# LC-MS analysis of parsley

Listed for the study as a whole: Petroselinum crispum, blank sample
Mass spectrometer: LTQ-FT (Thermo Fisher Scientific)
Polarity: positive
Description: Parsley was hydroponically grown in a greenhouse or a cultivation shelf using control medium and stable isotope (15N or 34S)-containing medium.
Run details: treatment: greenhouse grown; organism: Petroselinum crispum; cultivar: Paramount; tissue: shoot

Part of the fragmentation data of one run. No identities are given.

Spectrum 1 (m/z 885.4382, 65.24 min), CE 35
602.7062 (4%) / 603.4300 (7%) / 634.4747 (6%) / 635.3232 (19%) / 706.4612 (12%) / 723.4438 (26%) / 724.3610 (100%) / 832.3884 (8%) / 850.4642 (9%)

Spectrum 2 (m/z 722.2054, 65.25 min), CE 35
255.2098 (8%) / 349.2014 (7%) / 377.1545 (18%) / 529.3152 (11%) / 539.9697 (10%) / 540.9518 (100%) / 575.2795 (7%) / 661.2577 (7%) / 703.4171 (13%) / 704.5509 (27%)

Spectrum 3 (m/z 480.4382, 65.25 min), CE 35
253.2005 (11%) / 271.0337 (24%) / 283.0165 (10%) / 314.0565 (10%) / 335.2556 (12%) / 399.1162 (14%) / 434.3644 (11%) / 435.9610 (12%) / 462.1830 (100%) / 463.4328 (20%)

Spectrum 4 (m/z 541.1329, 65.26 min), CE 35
212.8441 (12%) / 229.1200 (12%) / 230.9670 (100%) / 255.0977 (41%) / 273.0517 (17%) / 293.1409 (12%) / 376.9943 (45%) / 481.4238 (13%) / 522.3829 (11%) / 523.3582 (15%)

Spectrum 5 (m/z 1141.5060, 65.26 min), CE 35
850.4185 (21%) / 851.3789 (59%) / 905.3862 (10%) / 962.3905 (8%) / 979.5107 (23%) / 980.4352 (100%) / 1012.5065 (5%) / 1013.4110 (17%) / 1067.4382 (5%) / 1124.2692 (6%)

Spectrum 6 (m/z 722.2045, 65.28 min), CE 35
223.2787 (9%) / 301.2912 (8%) / 359.0569 (10%) / 377.0416 (16%) / 540.8568 (100%) / 576.3852 (9%) / 610.3053 (9%) / 647.2355 (12%) / 703.6728 (10%) / 704.8067 (12%)

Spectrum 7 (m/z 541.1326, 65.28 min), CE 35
169.0496 (13%) / 187.1073 (32%) / 212.9236 (23%) / 231.0032 (100%) / 255.0628 (53%) / 273.0172 (65%) / 359.3223 (16%) / 376.9375 (30%) / 481.0310 (14%) / 523.1752 (44%)

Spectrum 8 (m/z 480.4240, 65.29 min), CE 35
337.0984 (23%) / 385.1726 (41%) / 421.2782 (32%) / 423.2434 (85%) / 436.1968 (22%) / 437.1825 (25%) / 445.2347 (30%) / 449.1127 (22%) / 462.4496 (100%) / 463.3487 (39%)

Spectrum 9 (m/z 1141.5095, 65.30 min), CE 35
705.4555 (6%) / 850.5310 (19%) / 851.3191 (54%) / 905.3905 (7%) / 962.4568 (8%) / 979.6288 (33%) / 980.3734 (100%) / 1012.8547 (7%) / 1013.5123 (17%) / 1067.4734 (8%)

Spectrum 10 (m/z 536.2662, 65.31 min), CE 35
354.2318 (8%) / 372.2661 (100%) / 518.0170 (5%)

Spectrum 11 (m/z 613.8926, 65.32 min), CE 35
352.4197 (48%) / 430.2303 (34%) / 441.0925 (41%) / 479.3442 (55%) / 553.3990 (100%) / 569.2578 (84%) / 578.3152 (42%) / 592.7469 (47%) / 595.2630 (70%) / 596.3000 (61%)

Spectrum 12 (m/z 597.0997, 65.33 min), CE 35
301.2469 (16%) / 303.2157 (12%) / 424.3014 (17%) / 433.0634 (83%) / 435.3379 (21%) / 511.1234 (14%) / 537.2535 (21%) / 539.0464 (19%) / 553.2028 (100%) / 579.4158 (53%)

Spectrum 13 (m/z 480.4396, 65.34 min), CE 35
323.3516 (31%) / 388.3192 (34%) / 391.1358 (35%) / 423.2947 (72%) / 434.0754 (56%) / 436.4696 (44%) / 452.4116 (31%) / 457.4646 (32%) / 462.1658 (100%) / 463.2387 (69%)

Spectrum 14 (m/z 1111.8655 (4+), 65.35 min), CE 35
648.4657 (13%) / 695.9926 (5%) / 704.8419 (22%) / 705.6122 (6%) / 1012.7512 (25%) / 1295.8778 (6%) / 1363.8104 (6%) / 1518.4930 (100%) / 1519.4089 (9%) / 1631.8143 (6%)

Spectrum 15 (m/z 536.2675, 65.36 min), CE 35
354.2364 (10%) / 372.2374 (100%)

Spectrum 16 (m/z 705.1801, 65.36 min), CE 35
422.3778 (23%) / 425.3987 (24%) / 467.9894 (28%) / 510.4554 (32%) / 544.4900 (100%) / 557.9489 (25%) / 604.0691 (25%) / 657.3151 (32%) / 661.5296 (23%) / 687.6680 (33%)

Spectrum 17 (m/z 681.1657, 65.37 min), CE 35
286.1782 (13%) / 301.1436 (100%) / 463.2043 (6%) / 549.1100 (52%) / 595.1744 (5%)

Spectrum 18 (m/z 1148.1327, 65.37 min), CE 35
761.3525 (18%) / 827.0551 (15%) / 858.6646 (36%) / 876.4650 (100%) / 911.6680 (31%) / 917.4945 (51%) / 926.0123 (51%) / 937.9563 (20%) / 961.3438 (70%) / 962.1221 (19%)

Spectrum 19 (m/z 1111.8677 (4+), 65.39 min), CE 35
648.4341 (15%) / 704.9081 (27%) / 859.5902 (10%) / 1012.7537 (7%) / 1363.5662 (7%) / 1364.3558 (4%) / 1518.4717 (100%) / 1519.6742 (4%) / 1574.9648 (7%)

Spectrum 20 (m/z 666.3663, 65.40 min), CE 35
272.2551 (18%) / 325.2797 (39%) / 469.3411 (79%) / 613.7230 (29%) / 625.0944 (18%) / 631.2759 (60%) / 633.1454 (22%) / 648.4725 (100%) / 649.1627 (47%) / 651.4035 (21%)

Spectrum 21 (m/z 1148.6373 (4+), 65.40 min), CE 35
770.5485 (32%) / 827.1583 (39%) / 926.1788 (50%) / 961.6840 (43%) / 1334.3965 (100%) / 1335.2098 (35%) / 1369.8973 (51%) / 1419.5701 (46%) / 1469.0723 (26%) / 1525.8375 (41%)

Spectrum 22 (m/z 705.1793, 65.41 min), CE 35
264.1836 (19%) / 311.2590 (53%) / 353.3324 (20%) / 505.4587 (19%) / 534.9640 (19%) / 608.5753 (21%) / 647.5616 (20%) / 656.4561 (30%) / 687.5999 (100%) / 688.3082 (100%)

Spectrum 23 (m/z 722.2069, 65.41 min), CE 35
308.3854 (37%) / 541.1405 (35%) / 542.1016 (100%) / 561.6715 (36%) / 602.2114 (60%) / 608.7949 (36%) / 663.4282 (74%) / 677.6003 (55%) / 704.2744 (69%) / 705.7309 (45%)

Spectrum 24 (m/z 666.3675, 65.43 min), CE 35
324.6992 (60%) / 469.2328 (100%) / 486.8987 (44%) / 525.3282 (23%) / 564.8038 (19%) / 592.8200 (18%) / 607.3684 (29%) / 631.2362 (57%) / 642.7538 (40%) / 648.0106 (86%)

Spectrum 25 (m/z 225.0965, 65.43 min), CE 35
104.9542 (11%) / 146.9350 (15%) / 165.0410 (11%) / 179.0035 (19%) / 182.9503 (15%) / 183.8722 (42%) / 189.1504 (24%) / 207.0776 (100%) / 208.0454 (18%) / 208.9444 (47%)

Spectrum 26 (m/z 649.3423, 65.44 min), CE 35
198.9931 (43%) / 270.0850 (28%) / 271.1569 (91%) / 434.2788 (29%) / 469.1025 (28%) / 475.1636 (70%) / 543.1567 (36%) / 613.2227 (34%) / 617.1091 (50%) / 631.1506 (100%)

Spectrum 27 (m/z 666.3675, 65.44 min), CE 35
270.8991 (16%) / 286.9396 (80%) / 325.3090 (26%) / 326.1522 (42%) / 470.2465 (64%) / 535.2491 (72%) / 589.4108 (26%) / 602.8019 (18%) / 632.2501 (23%) / 649.4462 (100%)

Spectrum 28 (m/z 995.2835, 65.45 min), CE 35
519.9015 (50%) / 553.6852 (26%) / 832.5171 (100%) / 861.5837 (34%) / 909.0287 (59%) / 913.4763 (74%) / 958.2415 (30%) / 962.9880 (28%) / 976.2361 (26%) / 977.4583 (28%)

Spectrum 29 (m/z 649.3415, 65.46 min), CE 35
271.0334 (78%) / 369.2509 (20%) / 403.1570 (19%) / 475.1379 (15%) / 515.5737 (25%) / 533.2521 (24%) / 605.7191 (14%) / 613.2209 (16%) / 617.1959 (28%) / 631.1378 (100%)

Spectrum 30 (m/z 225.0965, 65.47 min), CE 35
146.9985 (10%) / 165.0658 (14%) / 179.0883 (14%) / 182.9511 (14%) / 183.9061 (25%) / 189.1601 (15%) / 197.1411 (11%) / 207.0069 (100%) / 208.0507 (18%) / 209.0757 (35%)

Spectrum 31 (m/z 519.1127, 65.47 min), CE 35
271.0645 (100%) / 433.0055 (22%)

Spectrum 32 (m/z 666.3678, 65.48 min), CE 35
287.1106 (100%) / 307.2344 (16%) / 325.2877 (13%) / 453.3861 (21%) / 470.1931 (20%) / 506.2003 (16%) / 535.0209 (34%) / 632.2874 (54%) / 648.4653 (23%) / 649.4081 (66%)

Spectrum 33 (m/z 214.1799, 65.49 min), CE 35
161.0169 (36%) / 179.0558 (72%) / 196.0916 (34%) / 197.0503 (100%)

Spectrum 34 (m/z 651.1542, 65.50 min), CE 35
271.0260 (100%) / 433.0462 (4%) / 475.1301 (4%) / 519.0911 (65%) / 565.1110 (6%)

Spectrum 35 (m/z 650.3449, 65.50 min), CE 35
271.1171 (52%) / 474.9191 (29%) / 488.5071 (20%) / 500.5687 (16%) / 509.3808 (26%) / 518.5504 (20%) / 565.3265 (32%) / 597.2435 (58%) / 601.2659 (14%) / 632.3329 (100%)

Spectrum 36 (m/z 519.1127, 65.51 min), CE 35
271.0571 (100%) / 433.0436 (23%) / 475.1557 (5%)

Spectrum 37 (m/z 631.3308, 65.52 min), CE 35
233.1896 (29%) / 307.3434 (99%) / 323.1389 (25%) / 341.2314 (75%) / 349.1946 (38%) / 415.3308 (77%) / 433.3492 (72%) / 451.3591 (100%) / 469.0539 (28%) / 613.2056 (56%)

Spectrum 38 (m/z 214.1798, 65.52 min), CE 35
95.0241 (5%) / 161.0835 (42%) / 179.0320 (75%) / 196.2217 (49%) / 197.0719 (100%)

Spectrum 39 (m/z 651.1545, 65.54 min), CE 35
271.0568 (100%) / 433.0920 (4%) / 519.1450 (61%) / 564.9751 (5%)

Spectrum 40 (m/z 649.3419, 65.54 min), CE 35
271.1453 (68%) / 338.2910 (13%) / 509.4238 (19%) / 511.8607 (14%) / 574.1890 (13%) / 606.0666 (27%) / 610.4052 (11%) / 617.8022 (9%) / 632.3574 (100%) / 643.6783 (15%)

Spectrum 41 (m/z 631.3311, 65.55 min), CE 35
307.3052 (47%) / 323.3642 (31%) / 349.2653 (24%) / 377.2863 (29%) / 391.3171 (24%) / 415.2288 (100%) / 433.2965 (61%) / 451.3308 (100%) / 469.3087 (26%) / 613.3270 (28%)

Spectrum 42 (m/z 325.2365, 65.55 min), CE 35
135.1542 (4%) / 215.1200 (40%) / 233.1476 (86%) / 251.3050 (9%) / 267.1208 (5%) / 268.1690 (65%) / 269.1775 (100%) / 289.1703 (6%) / 297.1173 (5%) / 307.1681 (63%)

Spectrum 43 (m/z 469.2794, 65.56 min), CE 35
173.0719 (12%) / 215.2428 (35%) / 233.1301 (20%) / 257.2205 (14%) / 307.2130 (100%) / 341.2739 (24%) / 377.1365 (15%) / 415.4113 (45%) / 433.2780 (29%) / 451.1900 (60%)

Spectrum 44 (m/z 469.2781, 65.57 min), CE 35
213.1774 (9%) / 215.0763 (20%) / 233.1140 (12%) / 267.1207 (10%) / 307.2852 (100%) / 323.2915 (14%) / 377.0708 (12%) / 415.3348 (29%) / 433.2249 (30%) / 451.2281 (57%)

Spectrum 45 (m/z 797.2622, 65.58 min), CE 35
271.1000 (100%) / 313.0234 (5%) / 621.1103 (6%) / 647.2330 (12%) / 665.1859 (28%) / 753.2914 (6%)

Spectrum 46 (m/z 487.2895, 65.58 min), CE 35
253.0559 (39%) / 265.1685 (31%) / 297.1486 (28%) / 325.3933 (30%) / 357.2380 (40%) / 405.6895 (30%) / 433.4274 (30%) / 451.4063 (31%) / 455.2981 (36%) / 469.2366 (100%)

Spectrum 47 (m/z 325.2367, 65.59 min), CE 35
135.0580 (5%) / 149.0768 (4%) / 205.1986 (4%) / 215.1035 (37%) / 233.2094 (85%) / 251.2276 (9%) / 268.1685 (69%) / 269.1270 (100%) / 307.1530 (50%)

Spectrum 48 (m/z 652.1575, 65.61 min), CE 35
271.0615 (100%) / 272.1361 (89%) / 433.2455 (5%) / 434.0576 (7%) / 476.1040 (4%) / 519.2917 (35%) / 520.1842 (85%) / 566.3172 (5%)

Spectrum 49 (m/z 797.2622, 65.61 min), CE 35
271.0387 (100%) / 313.2209 (7%) / 621.2397 (11%) / 647.2030 (8%) / 665.2184 (24%) / 753.0759 (7%)

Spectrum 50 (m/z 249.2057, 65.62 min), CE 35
100.9507 (5%) / 114.8415 (30%) / 116.9688 (11%) / 172.9582 (100%) / 174.9916 (10%) / 231.0489 (19%)

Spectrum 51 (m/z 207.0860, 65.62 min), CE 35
88.9867 (14%) / 110.9845 (7%) / 128.9631 (25%) / 132.9949 (40%) / 145.0531 (23%) / 146.9028 (20%) / 151.0857 (74%) / 176.1095 (10%) / 179.0313 (10%) / 189.0293 (100%)

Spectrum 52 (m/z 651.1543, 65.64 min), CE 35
271.0522 (100%) / 272.0960 (90%) / 433.0897 (7%) / 476.2150 (6%) / 519.2274 (33%) / 520.2104 (97%) / 566.1254 (11%)

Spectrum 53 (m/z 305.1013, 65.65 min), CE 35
202.9866 (100%)

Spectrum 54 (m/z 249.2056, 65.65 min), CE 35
100.8920 (6%) / 115.0942 (24%) / 116.8584 (12%) / 172.9154 (100%) / 174.9778 (9%) / 191.0919 (4%) / 221.2100 (5%) / 230.9925 (15%)

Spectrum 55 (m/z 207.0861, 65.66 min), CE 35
88.9687 (11%) / 110.9749 (8%) / 128.9926 (25%) / 133.0661 (39%) / 144.9993 (21%) / 146.9695 (23%) / 151.0112 (72%) / 176.0806 (12%) / 179.1765 (8%) / 188.9915 (100%)

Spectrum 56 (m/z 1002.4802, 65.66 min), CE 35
675.3250 (4%) / 693.3860 (43%) / 804.4886 (4%) / 822.2648 (22%) / 840.2610 (100%) / 855.2534 (9%) / 984.4039 (5%)

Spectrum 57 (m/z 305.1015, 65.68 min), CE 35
202.9749 (100%)

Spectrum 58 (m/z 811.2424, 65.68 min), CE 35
271.0638 (81%) / 433.1435 (10%) / 475.1328 (6%) / 519.0770 (100%) / 563.0836 (8%) / 664.0800 (5%) / 792.9634 (4%)

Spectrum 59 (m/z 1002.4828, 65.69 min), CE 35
590.3418 (5%) / 675.4723 (6%) / 693.3864 (51%) / 711.2568 (6%) / 822.4150 (20%) / 840.3773 (100%) / 855.3594 (7%) / 984.3120 (6%)

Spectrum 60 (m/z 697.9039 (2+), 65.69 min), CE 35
317.1105 (21%) / 535.2650 (100%) / 565.3160 (22%) / 593.4083 (72%) / 641.3768 (28%) / 802.5126 (56%) / 860.3671 (92%) / 1069.4835 (24%) / 1127.7644 (57%) / 1281.5465 (43%)

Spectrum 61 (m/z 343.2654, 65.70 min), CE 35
240.1852 (46%) / 307.2479 (5%) / 325.2332 (100%)

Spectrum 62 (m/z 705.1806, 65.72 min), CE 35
371.1788 (17%) / 491.3098 (17%) / 555.1542 (18%) / 558.0495 (24%) / 583.2963 (24%) / 631.4031 (18%) / 636.9232 (19%) / 643.0418 (22%) / 686.9524 (100%) / 687.6998 (30%)

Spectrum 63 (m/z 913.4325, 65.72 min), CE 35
630.3051 (5%) / 662.4290 (14%) / 733.4470 (8%) / 751.3867 (100%) / 859.3212 (6%)

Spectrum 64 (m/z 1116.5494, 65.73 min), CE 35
671.3128 (6%) / 703.5282 (6%) / 774.3397 (4%) / 792.3699 (73%) / 816.5864 (4%) / 900.3566 (7%) / 918.3978 (7%) / 954.3214 (100%) / 1080.5107 (6%)

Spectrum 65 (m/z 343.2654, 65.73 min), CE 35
240.2168 (32%) / 307.3568 (5%) / 325.1648 (100%)

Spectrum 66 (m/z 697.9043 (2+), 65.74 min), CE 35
271.0999 (25%) / 317.1781 (21%) / 535.2951 (100%) / 593.3282 (61%) / 641.3452 (18%) / 683.5744 (27%) / 802.3204 (69%) / 860.5098 (91%) / 1127.4121 (77%) / 1281.6483 (28%)

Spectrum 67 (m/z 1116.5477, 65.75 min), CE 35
671.4456 (5%) / 703.4185 (6%) / 792.3296 (67%) / 900.3573 (5%) / 918.3577 (6%) / 953.7095 (5%) / 954.3198 (100%) / 1080.3508 (4%)

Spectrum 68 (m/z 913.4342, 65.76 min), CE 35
630.4171 (6%) / 662.4093 (13%) / 733.3685 (8%) / 750.7594 (5%) / 751.3887 (100%) / 859.3203 (5%)

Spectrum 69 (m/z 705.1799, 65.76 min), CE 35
487.3206 (24%) / 527.3459 (27%) / 529.0972 (38%) / 563.5481 (25%) / 623.5449 (22%) / 638.3463 (100%) / 651.0302 (25%) / 669.2038 (22%) / 671.9483 (21%) / 687.1127 (58%)

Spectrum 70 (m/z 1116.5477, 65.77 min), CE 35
792.3364 (23%) / 793.3409 (65%) / 817.1620 (4%) / 901.3782 (6%) / 919.4573 (7%) / 954.5151 (21%) / 955.3262 (100%) / 1081.2476 (7%)

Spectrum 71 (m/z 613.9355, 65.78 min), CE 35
365.3557 (38%) / 449.1855 (39%) / 479.4091 (39%) / 554.8680 (74%) / 570.5711 (38%) / 583.9476 (58%) / 585.2875 (69%) / 586.3209 (99%) / 595.2836 (100%) / 596.3892 (62%)

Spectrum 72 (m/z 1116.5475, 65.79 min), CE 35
704.3937 (5%) / 775.4570 (4%) / 792.4734 (24%) / 793.5073 (57%) / 919.4653 (12%) / 954.4080 (19%) / 955.3582 (100%) / 1081.3843 (8%)

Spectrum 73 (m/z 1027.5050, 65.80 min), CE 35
590.3948 (23%) / 736.3179 (75%) / 847.3557 (10%) / 865.2987 (100%) / 898.3848 (43%)

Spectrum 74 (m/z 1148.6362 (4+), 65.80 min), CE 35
876.8157 (27%) / 926.3789 (25%) / 961.6188 (71%) / 962.5186 (23%) / 1334.5632 (100%) / 1335.4149 (31%) / 1370.1652 (25%) / 1419.5581 (42%) / 1468.9194 (26%) / 1525.8881 (21%)

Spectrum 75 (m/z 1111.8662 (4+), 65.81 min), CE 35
549.2143 (8%) / 591.5980 (7%) / 648.3846 (10%) / 705.0531 (27%) / 913.6450 (8%) / 1012.6550 (9%) / 1050.7136 (9%) / 1363.8724 (18%) / 1518.3242 (100%) / 1519.1129 (13%)

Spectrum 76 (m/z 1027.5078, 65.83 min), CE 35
590.4059 (30%) / 735.8251 (7%) / 736.4294 (73%) / 778.4652 (5%) / 847.4441 (12%) / 865.4214 (100%) / 898.2964 (50%)

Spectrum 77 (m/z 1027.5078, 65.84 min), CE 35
590.3545 (7%) / 591.4733 (18%) / 736.3314 (16%) / 737.3544 (70%) / 779.3682 (5%) / 848.2827 (6%) / 865.4442 (18%) / 866.3591 (100%) / 898.3871 (7%) / 899.4393 (52%)

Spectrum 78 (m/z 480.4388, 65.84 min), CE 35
376.8335 (28%) / 409.4911 (27%) / 422.6904 (41%) / 423.3385 (32%) / 436.8593 (28%) / 444.9417 (39%) / 449.0265 (21%) / 462.4136 (100%) / 463.2910 (47%) / 470.8736 (32%)

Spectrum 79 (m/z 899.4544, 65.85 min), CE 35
616.3423 (9%) / 648.4282 (17%) / 719.4500 (11%) / 737.3658 (100%) / 761.4941 (5%) / 845.4195 (7%) / 863.5352 (6%)

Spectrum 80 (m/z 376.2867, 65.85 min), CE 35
206.1287 (11%) / 244.1525 (13%) / 282.2824 (12%) / 321.7586 (17%) / 327.3984 (19%) / 330.3386 (10%) / 341.0786 (30%) / 358.1385 (100%) / 359.2532 (14%) / 360.0683 (13%)

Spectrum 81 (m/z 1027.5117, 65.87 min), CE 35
590.3918 (8%) / 591.4432 (16%) / 736.2249 (24%) / 737.2944 (70%) / 779.3008 (6%) / 848.3771 (12%) / 865.4744 (25%) / 866.3917 (100%) / 898.5776 (17%) / 899.3835 (47%)

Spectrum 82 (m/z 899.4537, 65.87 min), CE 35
616.4554 (10%) / 648.3598 (18%) / 719.3314 (9%) / 737.3620 (100%) / 845.3224 (7%)

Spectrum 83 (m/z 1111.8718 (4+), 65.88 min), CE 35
639.2874 (9%) / 704.8937 (45%) / 1012.5757 (48%) / 1067.1860 (15%) / 1093.5657 (9%) / 1187.7635 (7%) / 1363.8433 (11%) / 1408.6725 (25%) / 1518.3590 (100%) / 1519.0853 (23%)

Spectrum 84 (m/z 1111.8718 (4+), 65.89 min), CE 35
648.4167 (14%) / 696.2475 (12%) / 704.9136 (42%) / 1012.3224 (8%) / 1013.0066 (21%) / 1364.0602 (11%) / 1408.6483 (8%) / 1413.4836 (8%) / 1518.5940 (100%) / 1519.2092 (34%)

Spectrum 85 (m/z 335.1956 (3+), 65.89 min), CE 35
120.1677 (4%) / 180.0825 (100%) / 233.1581 (18%) / 289.1584 (4%) / 317.1173 (27%) / 317.9102 (4%)

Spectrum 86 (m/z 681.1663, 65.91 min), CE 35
286.1628 (12%) / 301.1202 (100%) / 453.2022 (4%) / 549.1552 (44%)

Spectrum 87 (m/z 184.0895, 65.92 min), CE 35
86.0953 (5%) / 129.8978 (6%) / 138.0394 (8%) / 142.0075 (5%) / 142.9584 (11%) / 148.0566 (53%) / 156.0174 (10%) / 165.9810 (100%)

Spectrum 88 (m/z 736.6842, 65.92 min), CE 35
271.1660 (100%) / 443.4317 (19%) / 519.2656 (57%) / 574.1183 (35%) / 602.2755 (27%) / 605.2021 (28%) / 651.1249 (23%) / 676.1655 (19%) / 700.1174 (18%) / 718.5111 (79%)

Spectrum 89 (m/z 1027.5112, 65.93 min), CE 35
591.6046 (12%) / 592.5847 (10%) / 736.4596 (13%) / 737.4097 (20%) / 738.3008 (63%) / 865.3135 (12%) / 866.4801 (28%) / 867.4708 (100%) / 899.6353 (24%) / 900.3661 (33%)

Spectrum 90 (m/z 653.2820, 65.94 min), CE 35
271.0370 (97%) / 272.1056 (66%) / 273.1467 (53%) / 459.7418 (8%) / 519.2496 (18%) / 520.5176 (55%) / 521.2615 (100%) / 567.3812 (14%) / 617.4036 (8%) / 635.0900 (40%)

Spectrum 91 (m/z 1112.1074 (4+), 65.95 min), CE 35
591.8707 (7%) / 648.4694 (18%) / 704.8296 (25%) / 859.4225 (9%) / 1012.8154 (32%) / 1363.9633 (20%) / 1408.7795 (9%) / 1518.6440 (100%) / 1519.2932 (24%) / 1575.2692 (12%)

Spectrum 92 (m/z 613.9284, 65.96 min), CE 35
395.0856 (52%) / 427.2330 (45%) / 455.2783 (58%) / 483.3583 (64%) / 523.1574 (73%) / 532.7357 (53%) / 556.1568 (64%) / 569.3589 (60%) / 595.2943 (100%) / 596.2203 (89%)

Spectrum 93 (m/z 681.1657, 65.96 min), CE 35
286.1733 (13%) / 301.0395 (100%) / 453.4044 (4%) / 462.9587 (8%) / 469.1893 (7%) / 505.0084 (4%) / 549.0632 (49%) / 595.0823 (7%) / 662.7993 (6%)

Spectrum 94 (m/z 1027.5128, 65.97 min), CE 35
590.4001 (6%) / 736.3365 (11%) / 737.3861 (22%) / 738.4329 (62%) / 792.3962 (5%) / 865.1913 (7%) / 867.2137 (100%) / 899.6738 (8%) / 900.4180 (38%) / 954.1622 (6%)

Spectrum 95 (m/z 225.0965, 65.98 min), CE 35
104.9356 (9%) / 147.0736 (11%) / 165.1232 (15%) / 179.1442 (15%) / 183.9600 (33%) / 189.1410 (15%) / 197.0611 (12%) / 206.9936 (100%) / 208.0611 (12%) / 209.0771 (41%)

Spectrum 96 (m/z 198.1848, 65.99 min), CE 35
68.9975 (34%) / 80.9382 (45%) / 82.9594 (100%) / 92.9815 (44%) / 94.9429 (44%) / 97.0140 (67%) / 106.9753 (48%) / 111.0743 (34%) / 120.9792 (44%) / 180.0481 (38%)

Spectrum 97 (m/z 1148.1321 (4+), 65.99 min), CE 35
770.5417 (29%) / 826.9989 (33%) / 867.7646 (20%) / 876.5017 (29%) / 925.6771 (39%) / 961.3175 (76%) / 1334.3843 (100%) / 1369.9913 (30%) / 1419.3672 (30%) / 1525.6665 (22%)

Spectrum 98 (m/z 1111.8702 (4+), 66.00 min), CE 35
648.5994 (9%) / 696.1911 (8%) / 704.9487 (46%) / 859.5061 (10%) / 1012.5759 (26%) / 1363.8174 (19%) / 1408.6959 (11%) / 1518.4066 (100%) / 1519.1504 (19%) / 1575.0033 (8%)

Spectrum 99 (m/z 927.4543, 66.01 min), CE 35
644.3526 (8%) / 676.3401 (16%) / 747.3337 (9%) / 765.3260 (100%) / 873.4415 (6%) / 891.2795 (4%)

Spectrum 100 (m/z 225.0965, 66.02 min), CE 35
147.0725 (11%) / 164.9847 (9%) / 179.1271 (11%) / 183.0334 (16%) / 183.8856 (29%) / 189.0467 (15%) / 197.1299 (10%) / 207.0602 (100%) / 208.1192 (20%) / 209.0654 (40%)

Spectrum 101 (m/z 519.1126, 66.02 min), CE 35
271.0748 (100%) / 433.1465 (24%)

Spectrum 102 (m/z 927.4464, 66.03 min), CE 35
644.2794 (7%) / 676.4133 (14%) / 747.3948 (8%) / 765.2889 (100%) / 873.4778 (4%) / 891.4370 (4%)

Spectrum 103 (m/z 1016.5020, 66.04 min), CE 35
308.1487 (32%) / 529.4828 (11%) / 707.4591 (10%) / 725.2964 (12%) / 818.3580 (7%) / 836.4395 (23%) / 854.3734 (100%) / 887.2031 (17%) / 941.4530 (15%) / 998.3611 (12%)

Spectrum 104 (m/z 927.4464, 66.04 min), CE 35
645.4165 (6%) / 676.3152 (5%) / 677.3685 (14%) / 731.5154 (5%) / 748.4292 (12%) / 765.7481 (51%) / 766.3721 (100%) / 874.4108 (5%) / 892.3102 (9%)

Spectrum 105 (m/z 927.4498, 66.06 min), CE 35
645.3276 (6%) / 677.4450 (13%) / 748.4081 (10%) / 765.2393 (18%) / 766.2961 (100%) / 874.4321 (5%) / 892.4167 (6%)

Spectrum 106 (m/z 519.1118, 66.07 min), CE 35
271.1028 (100%) / 433.0477 (21%) / 475.0949 (4%)

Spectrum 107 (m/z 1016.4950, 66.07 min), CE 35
308.0853 (47%) / 461.4530 (10%) / 689.6447 (10%) / 707.4520 (17%) / 725.2369 (19%) / 836.3148 (28%) / 854.3585 (100%) / 869.2671 (8%) / 887.3041 (12%) / 998.2352 (24%)

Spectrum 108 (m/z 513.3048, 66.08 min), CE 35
266.9179 (13%) / 311.2554 (18%) / 351.3294 (100%) / 383.1440 (20%) / 425.0346 (19%) / 439.1492 (17%) / 453.4000 (24%) / 467.1220 (10%) / 495.2177 (77%) / 495.9733 (21%)

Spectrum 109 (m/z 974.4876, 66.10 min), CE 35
647.4578 (8%) / 665.3581 (61%) / 683.3899 (20%) / 794.2227 (12%) / 812.3298 (100%) / 827.4272 (9%) / 845.3231 (10%) / 956.3120 (8%)

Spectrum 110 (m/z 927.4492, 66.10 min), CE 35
644.4496 (6%) / 677.4514 (6%) / 678.4113 (12%) / 749.3745 (12%) / 765.2396 (11%) / 766.4890 (27%) / 767.3448 (100%) / 875.3813 (7%) / 893.4266 (7%) / 911.3262 (6%)

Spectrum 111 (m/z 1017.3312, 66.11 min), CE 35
308.1613 (37%) / 690.0814 (9%) / 707.5474 (20%) / 725.3464 (21%) / 836.2903 (24%) / 854.3467 (100%) / 855.5947 (22%) / 887.1129 (25%) / 888.3099 (14%) / 998.2253 (14%)

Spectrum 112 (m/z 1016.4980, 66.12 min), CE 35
308.0800 (48%) / 529.4312 (12%) / 707.4409 (13%) / 726.2593 (36%) / 837.1840 (44%) / 854.3199 (21%) / 855.3137 (100%) / 888.0682 (32%) / 981.3154 (24%) / 999.3090 (41%)

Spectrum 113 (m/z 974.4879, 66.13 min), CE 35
647.3671 (7%) / 665.3849 (42%) / 683.3923 (15%) / 794.4186 (12%) / 812.2610 (100%) / 827.2919 (10%) / 845.3178 (11%) / 956.2495 (5%)

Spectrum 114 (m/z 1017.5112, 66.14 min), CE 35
308.0330 (32%) / 309.2076 (14%) / 690.3090 (10%) / 725.3134 (10%) / 726.3607 (11%) / 837.3091 (28%) / 855.3230 (100%) / 870.3593 (9%) / 888.1478 (30%) / 999.1807 (30%)

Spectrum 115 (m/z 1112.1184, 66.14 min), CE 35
535.3279 (12%) / 583.4039 (13%) / 591.6851 (35%) / 625.0134 (15%) / 639.7244 (25%) / 648.6156 (54%) / 696.1516 (23%) / 705.0021 (100%) / 1012.6265 (28%) / 1050.5701 (17%)

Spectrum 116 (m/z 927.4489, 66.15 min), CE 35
677.3586 (8%) / 678.3258 (16%) / 749.3865 (9%) / 765.2574 (7%) / 766.2834 (28%) / 767.3444 (100%) / 875.4949 (5%) / 893.3273 (8%) / 911.2631 (4%)

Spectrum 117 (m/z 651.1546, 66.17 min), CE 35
271.0482 (100%) / 272.1835 (96%) / 433.0217 (5%) / 434.0984 (8%) / 519.1094 (34%) / 520.0783 (93%) / 566.1501 (9%)

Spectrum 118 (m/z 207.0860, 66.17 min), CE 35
88.9648 (18%) / 110.9476 (10%) / 128.9697 (33%) / 133.0484 (46%) / 145.0518 (32%) / 146.9228 (24%) / 151.0794 (76%) / 176.0118 (18%) / 179.1310 (8%) / 189.0137 (100%)
